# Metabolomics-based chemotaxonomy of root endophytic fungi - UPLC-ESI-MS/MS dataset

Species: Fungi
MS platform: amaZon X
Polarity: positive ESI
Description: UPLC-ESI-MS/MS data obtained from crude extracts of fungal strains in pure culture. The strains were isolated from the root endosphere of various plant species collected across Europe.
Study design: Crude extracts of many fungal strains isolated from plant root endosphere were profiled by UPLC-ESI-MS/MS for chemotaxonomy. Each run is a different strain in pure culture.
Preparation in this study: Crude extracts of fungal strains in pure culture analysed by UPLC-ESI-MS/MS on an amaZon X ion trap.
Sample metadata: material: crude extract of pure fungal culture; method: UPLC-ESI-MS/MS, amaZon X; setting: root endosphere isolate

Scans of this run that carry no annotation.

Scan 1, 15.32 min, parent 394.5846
134.1078 (1000)
135.1268 (83)
199.2119 (46)
211.1436 (56)
251.1468 (46)
252.1647 (41)
267.0888 (107)
268.1580 (807)
269.1392 (273)
270.1281 (41)
282.1823 (89)
309.1971 (101)
322.2018 (296)
323.2279 (533)
324.2370 (86)
335.2502 (98)
336.2951 (52)

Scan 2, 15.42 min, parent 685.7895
272.7418 (561)
303.0533 (366)
329.1779 (202)
383.2102 (362)
386.0595 (322)
390.1155 (277)
403.2718 (456)
408.2715 (221)
409.2909 (288)
429.1868 (810)
430.1094 (707)
430.8057 (202)
431.2029 (731)
478.3343 (230)
486.2716 (192)
509.3344 (256)
513.3030 (221)
554.2717 (490)
601.0538 (610)
612.2401 (321)
613.3036 (831)
615.3349 (659)
627.3788 (211)
630.1826 (191)
633.3657 (354)
641.4554 (265)
645.3350 (206)
650.1489 (206)
653.3030 (336)
657.2098 (254)
666.4888 (345)
669.1821 (248)
679.4290 (289)
681.5223 (211)
682.1158 (395)
683.4108 (1000)

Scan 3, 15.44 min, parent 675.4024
263.0735 (137)
294.1705 (109)
323.3789 (168)
335.1603 (170)
336.1133 (223)
337.1531 (236)
351.1653 (91)
377.1847 (100)
391.1954 (120)
419.1175 (422)
459.3068 (102)
476.4037 (199)
477.4149 (100)
481.2715 (152)
497.4282 (130)
541.3171 (482)
542.2042 (281)
553.4108 (127)
555.1207 (130)
563.2817 (300)
579.3307 (85)
601.4043 (109)
613.3528 (102)
619.2871 (84)
631.1796 (112)
637.4286 (1000)
638.4066 (374)
639.3553 (89)
641.3410 (116)
652.0218 (103)
652.9574 (114)
655.3942 (216)
656.4555 (385)
657.4045 (205)
658.4218 (165)
673.4169 (726)

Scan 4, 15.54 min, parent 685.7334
313.0594 (71)
346.2093 (61)
371.1940 (422)
387.2055 (179)
402.0844 (53)
405.2399 (53)
429.2208 (1000)
430.2611 (278)
457.8342 (74)
459.2044 (58)
511.2558 (54)
515.5255 (54)
537.5530 (70)
557.4787 (111)
571.4407 (75)
575.5698 (53)
599.1217 (66)
611.3252 (394)
612.3394 (152)
613.3418 (304)
614.3343 (56)
615.2720 (58)
619.3470 (238)
629.3992 (93)
630.4908 (57)
638.6471 (66)
647.4062 (152)
651.3375 (122)
653.6252 (72)
654.9910 (109)
655.4614 (62)
665.3360 (85)
666.4403 (103)
667.3499 (57)
676.8663 (89)
683.4067 (459)

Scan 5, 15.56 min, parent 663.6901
495.2540 (121)
496.2057 (60)
551.2731 (551)
552.2783 (223)
607.3052 (1000)
608.2907 (333)
609.2538 (75)

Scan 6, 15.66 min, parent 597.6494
317.1899 (1000)
318.1830 (187)
319.2413 (76)
441.3478 (53)
579.3107 (74)
595.4524 (338)

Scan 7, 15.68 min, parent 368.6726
131.1665 (88)
256.2583 (97)
312.3159 (1000)
313.2983 (189)
324.3398 (289)

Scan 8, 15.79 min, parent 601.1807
317.1859 (64)
319.1758 (78)
349.1429 (576)
350.2157 (83)
416.2090 (49)
459.3111 (94)
545.3710 (63)
599.4125 (1000)

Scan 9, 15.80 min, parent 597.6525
273.1400 (105)
304.2093 (73)
313.2614 (109)
317.1505 (981)
318.1722 (240)
331.1022 (92)
331.3849 (80)
337.2097 (85)
341.1793 (132)
342.1708 (93)
371.1071 (164)
463.4511 (89)
497.2571 (154)
500.1471 (85)
523.3672 (158)
533.3604 (118)
547.3070 (356)
548.2217 (122)
551.1141 (84)
551.3762 (88)
553.3108 (73)
554.3666 (160)
564.4556 (78)
578.4430 (158)
578.7153 (86)
578.9688 (222)
579.3345 (1000)
579.9266 (268)
580.3419 (454)
581.1847 (355)
581.3433 (223)
586.6157 (82)
588.5264 (89)
595.2553 (173)
595.6357 (87)
596.1205 (98)

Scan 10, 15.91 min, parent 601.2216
317.2111 (74)
319.1921 (790)
320.2132 (133)
349.1571 (491)
350.1461 (85)
459.2268 (86)
531.3600 (44)
545.3795 (48)
583.3740 (74)
585.3202 (41)
599.4084 (1000)

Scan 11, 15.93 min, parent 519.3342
237.0938 (122)
349.1906 (43)
459.2147 (41)
473.3167 (175)
474.2829 (92)
475.2523 (70)
477.3311 (339)
478.3959 (122)
500.3581 (95)
501.3132 (101)
502.2875 (72)
503.2384 (49)
517.3080 (1000)

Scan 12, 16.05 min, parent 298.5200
109.0843 (122)
111.0804 (561)
151.1780 (107)
166.0333 (166)
186.9920 (304)
195.0164 (205)
197.2406 (310)
198.8095 (132)
198.9908 (291)
201.0842 (149)
206.8982 (149)
221.1778 (231)
239.1470 (273)
245.3031 (215)
268.3029 (123)
279.2534 (706)
280.2120 (1000)
280.9961 (119)
293.0223 (146)

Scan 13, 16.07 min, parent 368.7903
149.0685 (48)
192.2409 (41)
266.0895 (43)
267.8662 (44)
270.1781 (42)
309.1745 (55)
324.2792 (1000)
325.2341 (67)
352.3654 (55)

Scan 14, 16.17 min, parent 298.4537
101.9594 (106)
107.0216 (90)
133.0405 (158)
151.1658 (175)
155.1779 (89)
161.1468 (154)
173.0844 (106)
177.1459 (70)
202.9282 (74)
234.0869 (275)
242.0531 (67)
243.1602 (78)
255.2103 (150)
256.9281 (92)
263.9906 (95)
268.2359 (195)
279.1283 (1000)
279.9887 (374)
281.0846 (107)
282.2092 (196)

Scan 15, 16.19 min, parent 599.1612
255.1109 (100)
271.1128 (74)
313.1718 (373)
314.1969 (158)
315.1597 (72)
317.1890 (467)
318.2124 (81)
319.1848 (976)
320.2041 (199)
323.2228 (48)
345.0807 (40)
415.1275 (51)
597.3881 (1000)

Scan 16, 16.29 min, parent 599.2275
177.0915 (50)
229.1156 (49)
271.0943 (81)
305.2271 (57)
309.1429 (55)
313.1229 (226)
313.3088 (97)
315.1866 (101)
316.1996 (65)
317.2380 (826)
318.1425 (109)
319.2079 (416)
320.1719 (99)
323.2100 (219)
340.2080 (86)
343.2385 (57)
371.1439 (168)
377.3032 (48)
415.1895 (160)
416.1911 (77)
423.3473 (87)
433.3969 (58)
441.2948 (62)
499.3802 (128)
542.1498 (53)
550.3019 (73)
553.1649 (68)
579.2456 (57)
579.5007 (88)
580.2939 (161)
581.1669 (50)
581.4032 (63)
582.3949 (151)
583.2189 (81)
583.4277 (61)
597.3729 (1000)

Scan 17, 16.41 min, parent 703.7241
243.0643 (76)
263.0150 (275)
298.1151 (49)
312.1623 (84)
347.1154 (58)
377.0486 (60)
419.1006 (708)
420.1111 (207)
503.3250 (57)
523.4594 (51)
525.2316 (100)
569.3162 (1000)
570.3134 (575)
571.2648 (51)
629.2910 (41)
643.0548 (44)
670.6121 (40)
673.3016 (43)
685.4637 (72)
686.3673 (46)
691.9282 (53)
701.3969 (145)
702.2180 (64)

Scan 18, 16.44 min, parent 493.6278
198.1390 (85)
211.0450 (102)
238.2359 (91)
239.1489 (324)
243.1300 (148)
269.1202 (122)
279.1467 (177)
298.2921 (140)
323.1562 (83)
324.2555 (98)
337.0846 (107)
365.8133 (115)
367.1290 (151)
381.1652 (1000)
382.0938 (126)
411.1664 (103)
419.1494 (189)
421.2065 (77)
422.2999 (78)
425.0867 (83)
434.3686 (87)
437.2720 (94)
439.1391 (232)
440.2649 (82)
443.9605 (82)
447.2502 (276)
448.4306 (165)
449.3857 (177)
452.0976 (107)
472.7327 (80)
473.2756 (149)
474.3696 (432)
475.2991 (566)
476.3635 (425)
477.1566 (239)
478.2977 (112)

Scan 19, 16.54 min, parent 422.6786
134.1359 (305)
148.0947 (134)
296.1971 (73)
322.2213 (81)
336.2445 (1000)
337.2561 (459)
338.2599 (73)
350.2416 (79)
351.2383 (49)

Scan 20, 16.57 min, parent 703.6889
263.0876 (132)
375.0529 (165)
377.1121 (117)
391.2442 (175)
407.3429 (102)
419.0755 (262)
420.1841 (129)
447.2628 (136)
447.8972 (106)
503.2348 (223)
529.3342 (98)
569.3989 (605)
570.2659 (211)
577.2070 (169)
585.3103 (133)
588.2186 (139)
592.2257 (150)
637.2186 (150)
643.3359 (228)
645.4180 (227)
655.2258 (139)
656.2989 (314)
657.2883 (457)
658.2641 (148)
659.3521 (159)
665.2677 (116)
666.4406 (100)
671.8031 (91)
673.3391 (122)
683.3970 (210)
685.3223 (129)
686.4632 (171)
701.0528 (120)
701.4424 (1000)
701.9022 (122)
702.1208 (129)

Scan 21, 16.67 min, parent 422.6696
134.1318 (108)
148.1395 (110)
322.2369 (98)
336.2434 (1000)
337.2500 (356)
338.1907 (64)
350.2622 (116)
351.2473 (91)

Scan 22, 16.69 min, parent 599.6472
317.1979 (1000)
318.2141 (103)
319.2245 (76)
343.1786 (54)
371.1433 (40)
403.0857 (43)
414.4281 (42)
415.2462 (136)
436.3145 (50)
499.3115 (59)
541.2731 (45)
544.0357 (49)
553.0459 (63)
554.2429 (79)
554.7133 (41)
563.2743 (49)
580.3303 (43)
581.3667 (166)
582.4001 (101)
583.4085 (103)
586.2106 (63)

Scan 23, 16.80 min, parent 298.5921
113.1423 (123)
151.1154 (124)
159.0844 (196)
175.2092 (142)
186.9280 (1000)
197.8965 (173)
231.9280 (568)
234.8987 (179)
239.1469 (449)
241.0215 (207)
250.9289 (271)
252.2729 (224)
253.1083 (435)
263.2095 (161)
269.2405 (248)
270.2714 (558)
273.7402 (141)
278.9286 (546)
280.1758 (683)
282.9591 (196)

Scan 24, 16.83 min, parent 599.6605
257.0848 (70)
279.1772 (79)
309.2639 (135)
317.1580 (664)
318.2145 (136)
319.2431 (231)
330.2845 (72)
343.2615 (70)
371.1262 (172)
413.1840 (148)
415.1852 (433)
425.3093 (81)
431.2077 (68)
455.2475 (80)
458.2791 (97)
473.3122 (147)
486.3136 (120)
499.2329 (125)
500.2048 (122)
507.3615 (395)
516.4390 (91)
536.8340 (71)
538.1868 (74)
544.5212 (80)
553.3293 (180)
555.3682 (76)
563.3831 (104)
565.4120 (1000)
566.3892 (90)
580.3007 (154)
580.9061 (105)
581.3465 (271)
582.3354 (247)
583.3938 (384)
591.9620 (80)
597.3979 (358)

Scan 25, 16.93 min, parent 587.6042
317.1633 (97)
335.1541 (936)
336.1059 (99)
445.3119 (51)
474.2750 (312)
475.2090 (84)
476.3183 (107)
530.3286 (1000)
531.3555 (384)
532.3414 (97)
543.3358 (104)
544.3531 (80)
568.5692 (42)
569.2971 (41)
570.3081 (42)
585.3312 (50)

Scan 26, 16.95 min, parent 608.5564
206.9771 (94)
224.1172 (93)
240.9906 (91)
285.0170 (141)
329.1643 (88)
351.2843 (83)
354.3344 (111)
354.9651 (607)
399.0533 (90)
451.3439 (95)
463.3742 (315)
493.1302 (88)
493.3695 (102)
519.3199 (786)
519.5046 (173)
529.4576 (157)
537.2718 (108)
546.9761 (198)
547.4072 (1000)
548.3372 (107)
549.2391 (114)
551.1350 (99)
563.3856 (125)
565.1179 (104)
571.3773 (139)
572.3688 (143)
573.5187 (159)
589.4541 (106)
589.7458 (112)
590.3329 (88)
591.2700 (166)
591.5473 (141)
592.3998 (165)
601.3500 (81)
606.2130 (86)
606.4458 (294)

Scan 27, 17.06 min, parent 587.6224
219.0672 (67)
283.0217 (82)
283.3282 (88)
291.2133 (63)
295.1368 (79)
333.2664 (104)
335.1235 (395)
336.2076 (92)
371.2165 (89)
373.2407 (72)
393.1821 (208)
415.2268 (91)
421.0799 (84)
435.2634 (72)
445.4174 (125)
459.3239 (71)
460.1539 (101)
474.2704 (538)
475.3549 (323)
476.3645 (68)
477.3312 (111)
487.2649 (93)
488.1270 (70)
513.3318 (133)
529.4050 (73)
530.2955 (1000)
531.2623 (503)
541.2211 (93)
542.2987 (63)
543.2863 (271)
559.4796 (77)
568.3973 (122)
569.2644 (394)
570.2352 (163)
571.3269 (216)
585.4753 (303)

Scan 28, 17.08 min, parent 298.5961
113.0840 (593)
130.0525 (216)
199.0219 (249)
199.9282 (561)
224.1148 (237)
228.0846 (479)
239.2407 (302)
253.0978 (1000)
257.7407 (255)
261.2092 (410)
268.2845 (649)
270.2902 (491)
279.1564 (909)
280.1467 (219)
285.8972 (265)
291.7405 (750)

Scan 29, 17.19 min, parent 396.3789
284.2867 (80)
340.3499 (1000)
341.3805 (386)
342.3129 (70)
377.2827 (51)
394.3219 (97)

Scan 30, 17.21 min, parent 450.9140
134.1187 (550)
135.0442 (104)
190.1437 (261)
205.1183 (125)
206.1755 (104)
212.2363 (150)
239.0970 (266)
310.2377 (187)
311.1047 (200)
312.3272 (1000)
322.1849 (699)
323.1423 (232)
324.2280 (202)
337.1487 (305)
351.8975 (100)
368.3009 (138)
369.3000 (131)
378.2838 (155)
379.3366 (234)
380.3232 (204)
393.1793 (231)
394.1701 (141)
395.2229 (108)
396.3179 (135)
399.3906 (269)
400.3869 (113)
401.3634 (224)
405.3234 (285)
406.0882 (125)
407.2024 (255)
431.2852 (206)
432.3893 (124)
433.0900 (105)
433.3785 (248)
435.1497 (264)
449.1998 (531)
